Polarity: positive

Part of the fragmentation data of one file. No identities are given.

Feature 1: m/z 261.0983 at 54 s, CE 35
114.0661 100
115.0693 5

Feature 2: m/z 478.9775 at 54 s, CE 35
380.9763 100

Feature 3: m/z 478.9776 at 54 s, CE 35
380.9474 100

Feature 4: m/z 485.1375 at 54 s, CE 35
177.0329 4
235.0206 7
298.0525 100
299.0555 6
343.8967 7
351.2388 4
365.1055 27
387.8883 6
405.9427 8

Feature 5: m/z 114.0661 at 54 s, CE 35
85.9783 100

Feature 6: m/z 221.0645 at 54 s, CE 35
104.9924 21
130.0500 14
144.1019 21
145.1052 43
157.1052 23
160.0345 40
174.1123 15
174.9912 37
175.0453 10
176.0374 9
178.0450 68
179.0790 13
193.0020 12
202.0085 16
202.0712 11
203.0541 16
203.0659 100
204.0238 25

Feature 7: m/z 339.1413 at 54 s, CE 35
114.0662 8
177.1022 4
226.0822 100
227.0861 7

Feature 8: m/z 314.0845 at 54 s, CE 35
152.0604 16
198.0794 9
211.0510 11
211.0640 12
226.0757 100
234.0661 20
234.0813 21
234.9343 10
236.0452 12
236.0607 12
248.0448 21
248.0611 22
252.0757 52
252.0926 52
254.0547 10
254.0720 9
297.0666 27
297.0882 27

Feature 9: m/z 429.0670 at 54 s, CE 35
218.9665 5
236.9780 6
236.9980 42
252.9511 23
253.0349 40
323.0667 7
330.8822 8
342.9420 6
369.0457 34
384.2240 13
386.0543 7
398.1356 6
410.8483 7
410.9697 25
411.0000 6
411.0562 100
411.2338 6
412.0577 11

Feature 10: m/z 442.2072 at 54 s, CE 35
266.1822 100
267.1673 5
267.1856 9
361.8486 9
361.8778 17
424.1750 4
424.2120 9
424.9597 5
424.9974 8

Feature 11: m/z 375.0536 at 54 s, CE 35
199.0212 100
200.0246 4
262.9083 7
276.9525 5

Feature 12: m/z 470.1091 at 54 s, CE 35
277.0930 11
298.0525 5
355.1224 5
356.9576 6
390.1519 100
391.1549 13

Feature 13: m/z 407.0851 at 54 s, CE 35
204.1229 22
231.0529 100
232.0564 6
258.9799 9
289.0404 7
305.0841 5
320.9601 12
344.9598 6
388.1213 22
388.9499 6
388.9870 16
389.1243 7

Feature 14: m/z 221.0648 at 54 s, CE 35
104.9945 13
145.1088 10
156.1060 11
157.1094 29
174.1173 22
174.9960 28
176.0424 11
178.0400 13
193.0074 9
202.0654 9
202.0772 11
202.1021 12
202.1133 10
203.0486 27
203.0601 100
203.0721 72
204.0811 14
204.0928 14

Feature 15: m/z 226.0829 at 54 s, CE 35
112.0491 100
208.0338 9
209.0617 4

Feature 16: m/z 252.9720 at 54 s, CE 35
88.0394 8
118.9870 14
130.0499 12
130.0863 9
136.0481 4
138.0525 48
139.0669 4
148.9611 100
156.0267 35
162.9767 55
172.9610 8
190.9717 8
206.9665 11
234.9615 93
235.0683 5
236.0779 10

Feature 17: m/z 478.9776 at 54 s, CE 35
380.9083 100

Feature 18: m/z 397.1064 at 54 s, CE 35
221.0303 100
221.9953 4

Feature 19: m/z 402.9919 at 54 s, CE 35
158.9220 89
207.9982 12
226.0454 13
226.0687 19
267.0585 13
279.0588 26
283.0327 12
287.9551 100
288.9583 68
289.9488 69
305.0139 94
312.9516 31
330.9623 28
357.0506 16
384.8001 45
384.9137 25
384.9704 19
385.8755 28

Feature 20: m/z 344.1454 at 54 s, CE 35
150.1026 6
168.1131 100
169.1166 5
261.9883 5
315.9027 6
326.0297 11
327.0566 7

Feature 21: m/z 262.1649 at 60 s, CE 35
85.0255 81
145.0042 100
184.9909 5
185.0232 5

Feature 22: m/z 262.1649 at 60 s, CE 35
85.0363 80
145.0074 100
185.0478 20

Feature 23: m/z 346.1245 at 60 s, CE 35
168.0799 48
198.0634 9
215.0774 25
215.0906 100
247.9111 5
256.0996 4
265.8949 5
266.9030 5
289.8733 4
300.1062 10
300.1280 19
310.1128 4
328.0996 14
328.1243 25
329.1070 5

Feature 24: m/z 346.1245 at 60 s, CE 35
197.0376 5
214.0123 100

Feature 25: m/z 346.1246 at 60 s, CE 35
214.0294 100
214.9633 7

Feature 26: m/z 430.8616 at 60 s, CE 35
332.8046 100

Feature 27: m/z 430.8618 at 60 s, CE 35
332.8239 100

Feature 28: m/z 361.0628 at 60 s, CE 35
169.0356 100
184.0968 5
185.0420 13
186.9914 5
245.1330 6
246.1812 6
248.9918 8
255.0176 14
272.0953 6
273.0281 5
299.0075 13
317.0180 19
317.0977 8
333.1115 5
342.1855 10
342.9972 81
344.0007 8
344.1339 8

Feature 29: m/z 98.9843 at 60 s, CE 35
55.0291 26
56.9648 4
69.0335 14
70.0652 40
71.0492 56
81.0334 16
84.0808 2
98.9841 100

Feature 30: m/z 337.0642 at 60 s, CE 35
169.0356 100
225.9784 9
293.1245 6
319.0332 8
